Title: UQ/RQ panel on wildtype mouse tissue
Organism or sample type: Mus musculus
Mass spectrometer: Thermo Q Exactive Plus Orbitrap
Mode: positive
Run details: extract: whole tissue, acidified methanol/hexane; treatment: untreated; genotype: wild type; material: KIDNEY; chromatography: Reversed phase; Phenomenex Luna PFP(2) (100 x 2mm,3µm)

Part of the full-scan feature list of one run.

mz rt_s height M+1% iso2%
887.767 323 3.2e5 - -
907.669 323 1.7e5 63 -
631.550 323 8.9e4 - -
941.814 323 8.1e4 - -
934.679 323 7.3e4 - -
891.714 324 5.9e5 90 -
628.375 324 2.0e5 42 11
914.791 325 4.5e5 64 -
881.782 325 8.6e4 - -
867.706 326 8.4e5 55 -
862.753 326 7.2e5 56 -
968.782 326 1.1e5 74 -
841.693 327 2.8e5 53 -
836.737 327 2.5e5 59 -
883.685 327 2.4e5 64 -
942.828 327 1.1e5 - -
919.737 327 7.4e5 56 -
916.800 327 4.1e5 - -
935.712 327 2.0e5 56 -
893.720 328 1.1e6 61 -
888.769 328 8.5e5 63 -
650.645 328 5.8e5 46 12
632.636 328 4.5e5 46 16
918.759 328 3.6e5 - -
939.680 328 2.4e5 - -
917.819 328 2.0e5 - -
940.672 328 1.4e5 - -
721.584 328 7.4e4 - -
806.569 328 7.0e4 - -
909.701 328 3.9e5 57 -
699.598 328 1.2e5 50 15
614.625 328 1.2e5 - -
965.696 330 2.9e5 63 34
913.666 330 1.6e5 - -
925.714 330 8.3e4 55 40
857.674 330 7.4e4 68 -
944.771 330 4.6e5 74 30
892.743 330 2.5e5 - -
949.726 330 2.3e5 75 34
904.772 330 1.1e5 62 53
878.763 331 1.1e5 69 47
924.771 333 2.3e5 - -
925.763 333 9.3e4 48 -
812.653 334 1.9e5 56 -
881.731 334 1.1e5 57 -
907.733 334 8.2e4 - -
876.779 334 7.9e4 - -
897.752 335 7.3e5 61 -
795.632 335 2.6e5 59 20
816.713 335 9.6e4 39 16
817.584 335 7.6e4 75 -
833.580 335 1.0e5 72 -
837.620 335 8.4e4 64 -
899.715 336 7.0e5 60 21
915.674 336 6.1e5 63 33
868.734 336 4.4e5 - -
873.704 336 3.1e5 - -
874.696 336 1.8e5 - -
863.634 336 1.6e5 56 -
894.743 336 9.5e5 - -
847.678 336 1.4e5 65 -
871.738 337 6.4e5 58 -
842.722 337 2.4e5 - -
866.786 338 3.1e5 45 -
889.666 338 1.8e5 57 -
887.710 338 1.3e5 - -
923.767 339 3.8e5 - -
845.727 339 1.3e5 57 -
892.804 341 4.2e5 - -
918.821 341 3.1e5 - -
914.773 341 2.0e5 - -
940.758 341 7.4e4 - -
919.743 341 2.7e5 - -
913.725 341 2.0e5 - -
939.741 341 1.2e5 - -
867.707 342 1.8e5 - -
944.845 342 1.0e5 - -
916.813 343 3.8e5 58 -
890.790 344 7.0e5 57 -
895.741 344 1.1e6 58 -
921.759 346 6.6e5 54 -
869.724 346 6.5e5 57 -
864.771 346 4.7e5 58 -
911.715 346 2.7e5 60 -
885.697 346 1.6e5 61 -
919.814 346 1.1e5 - -
894.754 347 4.5e5 - -
899.718 347 3.5e5 - -
856.746 347 7.5e4 - -
916.683 349 1.4e5 - -
946.787 350 4.1e5 69 33
951.742 350 4.0e5 73 28
967.714 350 3.3e5 74 33
925.727 351 6.4e5 67 27
920.767 351 6.1e5 - -
941.698 351 5.6e5 65 31
909.744 352 8.0e4 56 -
901.726 355 1.4e6 60 21
921.738 355 1.5e5 - -
896.768 356 1.1e6 - -
917.698 356 1.1e6 63 31
844.741 356 4.3e5 58 25
849.695 356 4.1e5 62 20
865.665 356 4.1e5 60 28
818.726 356 1.7e5 57 25
839.652 356 1.6e5 59 29
823.681 356 1.5e5 63 24
900.779 357 1.3e5 - -
959.683 357 7.0e4 66 56
894.671 359 8.2e4 - -
813.637 359 7.9e4 58 -
875.711 359 1.1e6 58 20
891.681 359 9.7e5 62 32
870.755 359 9.4e5 59 21
758.223 360 1.0e6 71 62
933.670 360 7.3e4 69 -
808.669 363 1.0e5 57 -
923.780 366 4.7e5 55 -
918.827 366 1.2e5 56 -
920.852 367 1.2e5 - -
892.822 368 2.0e5 - -
921.749 368 1.1e5 - -
893.807 368 1.1e5 - -
919.705 368 9.5e4 - -
858.762 370 1.2e5 57 26
889.726 370 1.0e5 - -
884.783 370 9.8e4 - -
863.712 370 1.2e5 64 -
879.682 370 1.1e5 - -
905.697 370 8.9e4 68 -
612.607 370 7.7e4 43 -
880.698 371 7.3e4 - -
948.805 375 2.0e5 70 39
640.589 375 1.9e5 47 10
610.577 375 1.1e5 44 -
927.742 375 5.2e5 65 27
943.715 375 5.2e5 70 32
922.786 375 3.9e5 - -
953.758 375 2.6e5 67 32
969.730 375 2.5e5 67 35
918.686 375 2.3e5 - -
612.611 375 1.1e5 47 -
919.715 379 1.3e6 65 32
903.741 379 1.1e6 65 22
898.786 380 1.4e6 63 26
601.523 380 1.7e5 44 -
872.771 382 1.7e6 59 23
846.756 382 7.4e5 57 21
901.809 382 1.2e5 - -
851.711 383 5.3e5 58 21
893.700 384 1.4e6 59 31
877.726 384 1.3e6 61 20
867.685 384 5.6e5 61 29
820.740 384 2.8e5 57 19
841.671 384 2.6e5 56 24
825.696 385 2.4e5 58 21
935.698 389 7.5e4 61 -
955.774 392 1.0e5 74 37
669.623 393 1.1e5 - -
950.827 393 8.0e4 93 54
929.759 394 2.5e5 69 -
945.731 394 2.3e5 53 29
924.805 394 2.1e5 85 -
971.745 394 8.3e4 64 -
917.716 394 8.1e4 - -
909.694 397 9.2e4 50 -
907.712 397 1.7e5 62 -
865.728 399 2.6e5 59 -
891.740 399 2.2e5 65 -
860.774 399 1.8e5 58 26
886.792 399 1.6e5 67 -
881.698 399 1.7e5 71 41
855.686 400 8.4e4 53 31
839.716 400 1.1e5 55 -
834.756 400 8.0e4 63 31
638.607 402 1.7e5 48 -
610.587 402 8.3e4 - -
668.620 403 2.4e5 - -
696.651 405 2.0e5 46 -
931.776 407 1.1e5 69 -
905.758 408 1.2e6 61 20
947.745 408 1.2e5 69 29
926.821 408 1.1e5 56 -
928.839 408 8.6e4 - -
921.731 408 1.3e6 66 30
900.802 408 1.1e6 66 28
601.523 409 2.1e5 46 -
874.786 411 1.3e6 63 22
895.715 412 1.3e6 62 28
879.748 413 1.2e6 61 20
848.771 414 6.3e5 61 21
832.241 414 4.2e5 81 70
822.757 416 1.3e5 55 16
869.701 417 7.0e5 61 27
853.727 418 8.0e5 61 18
843.688 418 1.7e5 63 22
666.641 418 1.2e5 48 -
827.713 419 1.8e5 57 18
935.729 428 9.4e4 60 -
920.747 428 7.8e4 - -
893.751 432 2.7e5 64 -
909.722 432 2.0e5 61 -
888.806 432 1.3e5 57 29
867.742 432 1.8e5 65 -
883.710 432 1.5e5 67 40
862.788 433 8.6e4 61 -
678.479 442 7.6e4 - -
933.796 443 2.1e5 69 19
949.765 443 1.7e5 61 32
928.841 444 1.1e5 66 -
907.776 444 8.4e5 65 -
923.748 444 7.3e5 62 28
909.795 444 1.7e5 - -
902.819 445 5.9e5 64 29
876.803 447 6.1e5 60 22
899.738 447 2.0e5 - -
603.531 447 1.9e5 39 -
881.760 450 8.7e5 63 20
897.732 450 7.9e5 61 -
900.738 450 7.2e4 - -
850.789 453 2.1e5 56 17
855.744 455 4.3e5 58 19
871.717 455 3.5e5 58 25
909.685 466 7.5e4 - -
896.725 471 1.1e5 - -
911.717 471 1.0e5 66 47
911.720 472 1.1e5 65 47
937.740 472 8.0e4 63 -
895.734 474 1.5e5 - -
895.718 480 1.9e5 - -
869.706 480 8.6e4 - -
909.262 489 9.1e4 - -
906.261 490 1.9e5 - -
907.262 491 1.8e5 - -
908.260 491 1.5e5 - -
935.822 491 1.4e5 - -
952.784 491 9.0e4 - -
951.783 492 1.3e5 - -
936.824 493 8.5e4 - -
709.512 493 7.2e4 - -
910.804 496 2.2e5 - -
909.801 497 3.2e5 - -
905.848 497 8.1e4 - -
925.766 498 2.7e5 65 -
904.839 498 1.4e5 - -
927.771 499 8.0e4 - -
899.751 504 1.4e5 61 29
883.788 505 1.5e5 63 -
909.792 507 8.0e4 - -
680.481 517 1.1e5 - -
911.706 519 7.7e4 - -
867.691 574 7.4e4 - -
893.704 574 1.6e5 57 -
909.691 574 8.3e4 - -
814.563 582 1.3e5 - -
615.575 582 1.2e5 - -
786.497 582 9.8e4 - -
610.627 582 8.4e4 45 -
867.443 583 1.0e5 - -
865.421 583 1.0e5 - -
812.640 583 7.8e4 - -
772.529 583 1.8e6 51 17
738.508 583 9.1e5 48 -
752.560 583 5.8e5 43 -
788.508 583 3.3e5 53 -
776.559 583 2.5e5 53 -
829.436 583 2.4e5 57 29
825.459 583 1.0e5 69 49
771.578 583 8.3e4 - -
861.458 583 7.7e4 - -
863.476 583 7.5e4 - -
778.573 583 1.5e5 50 -
909.503 583 1.4e5 68 43
836.623 583 1.4e5 - -
895.511 583 1.1e5 - -
970.359 583 8.4e4 - -
845.442 583 7.4e4 72 -
828.451 583 8.1e4 - -
896.515 583 7.2e4 - -
836.603 584 1.2e5 - -
697.901 585 7.3e4 - -
821.444 585 2.6e5 72 34
820.445 585 1.9e5 - -
859.424 585 1.2e5 - -
865.433 585 1.0e5 - -
899.468 585 9.7e4 68 62
866.454 585 8.7e4 - -
846.453 585 7.9e4 - -
894.474 585 7.8e4 - -
698.403 585 7.3e4 - -
847.453 585 7.2e4 - -
869.460 585 1.1e5 - -
868.454 585 9.9e4 - -
824.451 585 7.2e4 - -
892.473 585 7.9e4 - -
947.509 585 7.1e4 55 -
786.612 586 5.1e5 43 -
744.559 586 2.4e5 47 -
944.490 586 1.3e5 77 -
796.594 586 1.1e5 - -
885.479 586 9.7e4 - -
893.464 586 9.2e4 - -
943.493 586 9.0e4 - -
860.433 586 8.0e4 - -
892.461 586 7.7e4 - -
788.641 586 7.3e4 - -
806.570 586 3.4e6 50 20
792.591 586 2.3e6 51 18
834.604 586 1.0e6 54 -
758.571 586 9.0e5 47 -
768.557 586 8.2e5 47 28
810.612 586 4.1e5 44 -
761.592 586 3.3e5 23 -
818.607 586 3.2e5 49 44
857.414 586 1.3e5 56 -
754.570 586 1.3e5 38 -
928.771 586 8.5e4 - -
848.463 586 8.0e4 - -
870.459 586 7.8e4 - -
908.497 586 7.6e4 - -
784.594 586 5.2e5 44 -
714.508 586 1.5e5 44 -
728.560 586 1.1e5 51 -
833.603 586 8.2e4 - -
722.512 587 5.4e5 49 -
702.547 587 1.3e5 - -
780.564 587 1.2e5 - -
701.561 587 8.2e4 - -
764.523 587 5.9e6 49 -
837.543 587 3.2e5 - -
883.545 588 9.1e4 - -
836.537 588 6.0e5 - -
838.557 588 1.6e5 39 -
859.435 588 8.7e4 61 44
623.503 588 5.1e5 48 -
815.712 588 7.2e4 - -
652.536 588 8.4e4 49 -
858.433 588 7.9e4 - -
864.436 588 7.4e4 - -
883.518 588 9.2e4 - -
786.604 589 3.4e5 - -
856.417 590 1.5e5 - -
896.466 590 1.3e5 58 59
854.416 590 2.7e5 - -
941.485 590 1.2e5 57 -
855.419 591 1.4e5 - -
880.430 591 1.0e5 52 -
882.474 591 9.6e4 - -
788.506 594 1.3e5 - -
788.532 596 1.2e5 - -
788.531 599 1.2e5 - -
911.565 601 1.1e5 - -
804.557 601 7.8e4 - -
933.543 601 7.0e4 - -
786.493 601 7.0e5 49 24
909.546 601 2.2e5 - -
815.563 601 1.3e5 - -
858.519 602 7.7e4 - -
828.553 602 4.1e5 49 -
762.496 602 3.0e5 47 -
814.552 602 2.9e5 - -
808.475 602 1.8e5 - -
834.486 602 1.1e5 55 -
856.594 602 1.0e5 51 -
809.488 602 1.0e5 37 -
784.476 602 7.8e4 48 -
756.554 602 8.9e4 - -
931.529 602 7.2e4 56 -
910.551 602 1.1e5 - -
830.562 604 1.2e5 38 -
802.474 604 1.2e5 49 -
844.531 604 9.8e4 56 -
770.577 608 7.8e4 - -
649.518 608 1.2e5 - -
790.538 609 2.6e6 50 -
770.564 616 8.0e4 - -
786.604 616 2.8e5 - -
770.539 618 7.3e4 - -
600.509 619 9.5e4 - -
786.613 619 2.9e5 - -
740.523 620 4.5e6 - -
741.526 621 2.1e6 - -
786.603 621 3.0e5 - -
770.530 622 8.2e4 - -
770.504 626 1.0e5 - -
788.507 635 2.2e5 - -
749.531 635 1.2e6 - -
748.528 636 2.5e6 - -
770.503 636 1.2e5 - -
787.608 637 1.3e5 - -
746.580 645 8.4e4 - -
796.520 650 9.3e4 - -
822.456 660 7.4e4 - -
788.528 661 1.0e5 - -
788.504 666 1.2e5 - -
788.504 673 1.2e5 - -
788.528 676 1.1e5 - -
788.529 685 1.1e5 - -
